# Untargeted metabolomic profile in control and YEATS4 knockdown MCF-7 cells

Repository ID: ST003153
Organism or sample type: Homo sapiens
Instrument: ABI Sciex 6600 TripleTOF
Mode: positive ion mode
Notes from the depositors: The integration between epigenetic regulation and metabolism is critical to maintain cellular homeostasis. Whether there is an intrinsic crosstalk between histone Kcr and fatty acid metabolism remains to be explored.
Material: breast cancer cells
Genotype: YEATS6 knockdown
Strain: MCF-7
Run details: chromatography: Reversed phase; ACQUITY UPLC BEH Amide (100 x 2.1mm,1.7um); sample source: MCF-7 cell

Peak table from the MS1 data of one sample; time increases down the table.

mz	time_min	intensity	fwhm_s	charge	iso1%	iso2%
244.104	5.70	5.0e3	3	-	-	-
488.200	5.70	4.8e3	4	2	55	-
81.047	5.70	4.5e3	10	-	-	-
339.140	5.70	4.3e3	5	1	14	-
499.191	5.70	1.9e3	3	-	-	-
953.411	5.70	1.9e3	4	-	-	-
725.860	5.70	1.8e3	3	2	66	-
317.682	5.70	1.7e3	6	-	-	-
332.206	5.70	1.7e3	3	-	-	-
156.082	5.71	1.5e4	7	1	7	-
367.157	5.71	6.3e3	5	1	21	-
138.070	5.71	4.7e3	4	-	-	-
931.429	5.71	4.4e3	4	1	50	15
299.129	5.71	2.8e3	7	1	23	-
146.048	5.71	2.0e3	9	-	-	-
132.081	5.72	1.5e4	9	1	6	-
90.057	5.72	5.4e3	5	-	-	-
145.055	5.72	2.9e3	6	-	-	-
246.089	5.72	2.1e3	3	-	-	-
210.024	5.72	2.1e3	4	-	-	-
130.073	5.72	2.0e3	6	-	-	-
743.289	5.72	1.4e3	3	-	-	-
197.110	5.74	8.1e3	3	-	-	-
188.042	5.74	7.6e3	5	-	-	-
166.059	5.74	6.5e3	5	-	-	-
180.082	5.74	2.6e3	4	-	-	-
385.271	5.74	1.9e3	9	-	-	-
83.063	5.75	9.6e3	9	-	-	-
371.207	5.75	6.2e3	4	1	17	-
288.178	5.75	5.5e3	4	-	-	-
149.028	5.75	5.2e3	9	-	-	-
283.112	5.75	3.1e3	3	-	-	-
345.239	5.75	2.3e3	5	-	-	-
601.359	5.75	2.0e3	7	1	43	-
375.250	5.75	1.5e3	6	-	-	-
110.075	5.76	8.7e3	9	-	-	-
136.066	5.76	5.5e3	7	-	-	-
567.702	5.76	3.9e3	3	2	47	-
854.056	5.76	3.6e3	3	3	142	-
861.380	5.76	3.2e3	3	3	111	-
250.997	5.76	2.4e3	4	-	-	-
846.723	5.76	2.3e3	3	3	131	-
735.409	5.76	2.0e3	5	1	37	-
399.161	5.76	1.8e3	19	-	-	-
359.137	5.76	1.6e3	8	-	-	-
349.129	5.76	1.4e3	6	-	-	-
74.062	5.78	1.5e4	9	1	5	-
733.326	5.78	1.3e4	3	2	61	-
744.318	5.78	1.0e4	3	2	67	-
497.179	5.78	9.8e3	4	2	43	-
365.120	5.78	9.1e3	3	-	-	-
971.371	5.78	8.7e3	3	1	43	14
486.187	5.78	7.2e3	3	2	47	-
263.085	5.78	7.2e3	4	-	-	-
440.193	5.78	4.0e3	3	1	21	-
630.387	5.78	3.8e3	4	2	69	-
116.074	5.78	3.4e3	7	-	-	-
256.105	5.78	3.1e3	7	-	-	-
289.060	5.78	3.0e3	6	1	18	-
405.214	5.78	2.8e3	4	-	-	-
275.147	5.78	2.7e3	3	-	-	-
70.066	5.78	2.7e3	7	-	-	-
174.093	5.78	2.6e3	6	-	-	-
157.066	5.78	2.4e3	3	-	-	-
418.210	5.78	2.2e3	4	-	-	-
150.043	5.78	2.1e3	6	-	-	-
258.120	5.78	1.9e3	4	-	-	-
927.404	5.78	1.6e3	3	-	-	-
278.086	5.78	1.5e3	6	-	-	-
219.142	5.79	1.4e4	3	-	-	-
756.348	5.79	1.7e3	2	-	-	-
206.062	5.79	1.5e3	20	-	-	-
398.219	5.79	1.4e3	3	-	-	-
248.104	5.80	4.1e3	4	-	-	-
381.090	5.80	2.1e3	2	-	-	-
1199.398	5.82	3.4e3	4	-	-	-
457.206	5.82	3.2e3	4	1	21	-
779.755	5.82	2.6e3	4	-	-	-
947.311	5.82	2.1e3	4	2	59	-
863.784	5.82	1.9e3	4	-	-	-
226.089	5.82	1.4e3	4	-	-	-
1031.343	5.83	1.3e4	4	1	35	12
102.058	5.83	1.3e4	21	-	-	-
353.088	5.83	8.9e3	4	-	-	-
337.122	5.83	7.3e3	4	-	-	-
477.181	5.83	6.6e3	4	1	20	-
864.286	5.83	6.4e3	4	1	27	-
692.216	5.83	5.9e3	4	2	49	-
499.163	5.83	5.8e3	4	1	24	-
207.021	5.83	5.4e3	10	-	-	-
776.242	5.83	4.6e3	4	2	57	-
129.662	5.83	3.7e3	5	-	-	-
230.123	5.83	3.5e3	9	-	-	-
860.273	5.83	3.3e3	4	2	75	-
315.128	5.83	3.0e3	3	-	-	-
695.726	5.83	2.9e3	5	1	13	-
435.227	5.83	2.6e3	6	1	22	-
112.042	5.83	1.9e3	5	-	-	-
841.286	5.83	1.6e3	4	1	54	-
787.237	5.83	1.6e3	4	2	62	-
146.637	5.83	1.6e3	6	-	-	-
689.205	5.84	1.4e4	4	1	26	8
521.147	5.84	1.1e4	4	1	21	-
857.267	5.84	9.0e3	4	1	30	11
1025.321	5.84	8.3e3	4	1	40	-
406.148	5.84	6.6e3	7	1	17	-
608.184	5.84	6.6e3	4	2	42	-
524.155	5.84	5.5e3	4	2	44	-
252.104	5.84	4.7e3	6	-	-	-
673.225	5.84	4.5e3	5	1	34	25
879.255	5.84	4.4e3	5	1	40	-
440.126	5.84	3.1e3	3	2	32	-
505.169	5.84	2.8e3	5	1	33	21
1193.382	5.84	2.6e3	4	1	58	-
944.304	5.84	2.4e3	4	1	49	-
700.202	5.84	1.8e3	4	2	54	-
260.207	5.84	1.8e3	7	-	-	-
98.074	5.84	1.7e3	24	-	-	-
1041.299	5.84	1.7e3	4	-	-	-
784.228	5.84	1.5e3	4	2	61	-
873.236	5.84	1.4e3	3	-	-	-
203.121	5.85	3.0e3	3	-	-	-
1047.315	5.85	2.9e3	5	1	34	22
705.180	5.85	1.9e3	5	1	37	32
712.200	5.85	1.7e3	10	-	-	-
616.171	5.85	1.4e3	5	-	-	-
544.140	5.85	1.4e3	9	-	-	-
185.038	5.86	6.5e3	6	1	9	-
86.062	5.86	3.5e3	4	-	-	-
743.379	5.86	2.9e3	3	2	84	-
338.194	5.86	2.8e3	4	-	-	-
754.371	5.86	2.2e3	3	2	74	-
463.233	5.86	1.6e3	3	-	-	-
69.035	5.86	1.4e3	3	-	-	-
536.187	5.86	1.4e3	19	-	-	-
92.100	5.87	1.3e4	3	-	-	-
258.120	5.87	1.1e4	4	-	-	-
280.103	5.87	5.5e3	3	-	-	-
345.088	5.87	3.4e3	5	-	-	-
331.223	5.87	2.9e3	5	-	-	-
215.147	5.87	2.8e3	5	-	-	-
73.060	5.87	2.7e3	3	-	-	-
1017.324	5.87	2.0e3	6	1	37	-
312.058	5.87	1.9e3	5	-	-	-
604.186	5.87	1.5e3	3	-	-	-
850.268	5.87	1.4e3	5	-	-	-
789.420	5.88	1.3e4	3	1	36	8
133.065	5.88	6.7e3	5	1	7	-
563.270	5.88	6.0e3	3	2	60	-
513.148	5.88	5.2e3	5	1	24	-
681.203	5.88	4.2e3	5	1	35	-
88.041	5.88	4.1e3	5	-	-	-
177.030	5.88	3.4e3	5	-	-	-
574.263	5.88	3.3e3	3	2	56	-
262.139	5.88	3.1e3	5	1	20	-
571.256	5.88	2.8e3	3	2	59	-
60.046	5.88	2.4e3	3	-	-	-
155.047	5.88	2.4e3	4	-	-	-
476.232	5.88	2.2e3	3	2	59	-
655.286	5.88	1.7e3	3	-	-	-
957.481	5.88	1.7e3	4	1	60	-
805.393	5.88	1.6e3	4	1	60	-
318.078	5.88	1.5e3	5	-	-	-
150.018	5.88	1.5e3	5	-	-	-
373.229	5.90	1.5e4	3	2	36	-
479.242	5.90	1.1e4	3	2	51	-
681.212	5.90	3.9e3	7	1	38	-
783.406	5.90	3.4e3	3	-	-	-
560.262	5.90	3.1e3	3	-	-	-
289.060	5.90	2.8e3	14	-	-	-
679.385	5.90	2.6e3	3	-	-	-
490.233	5.90	2.5e3	3	2	46	-
290.078	5.90	2.0e3	6	-	-	-
743.166	5.90	1.8e3	3	-	-	-
235.088	5.90	1.4e3	3	-	-	-
599.378	5.90	1.4e3	3	-	-	-
906.518	5.91	4.9e3	3	1	33	-
274.102	5.91	4.5e3	5	1	19	-
332.108	5.91	4.1e3	8	1	22	-
357.191	5.91	3.7e3	3	-	-	-
292.114	5.91	3.6e3	7	-	-	-
213.106	5.91	2.4e3	3	-	-	-
354.091	5.91	2.4e3	10	-	-	-
504.251	5.91	2.2e3	3	-	-	-
688.212	5.91	1.8e3	5	-	-	-
375.249	5.91	1.8e3	6	-	-	-
310.125	5.92	4.4e3	7	1	22	-
288.239	5.92	3.5e3	5	-	-	-
247.139	5.92	3.2e3	5	-	-	-
145.683	5.92	2.9e3	3	-	-	-
341.195	5.92	2.7e3	5	-	-	-
350.117	5.92	2.4e3	4	-	-	-
410.183	5.92	2.3e3	5	-	-	-
255.107	5.93	5.4e3	12	-	-	-
227.110	5.93	3.8e3	5	-	-	-
187.114	5.93	2.5e3	5	-	-	-
168.083	5.93	1.8e3	5	-	-	-
126.106	5.93	1.7e3	5	-	-	-
132.081	5.94	4.9e3	8	-	-	-
279.169	5.94	3.0e3	19	-	-	-
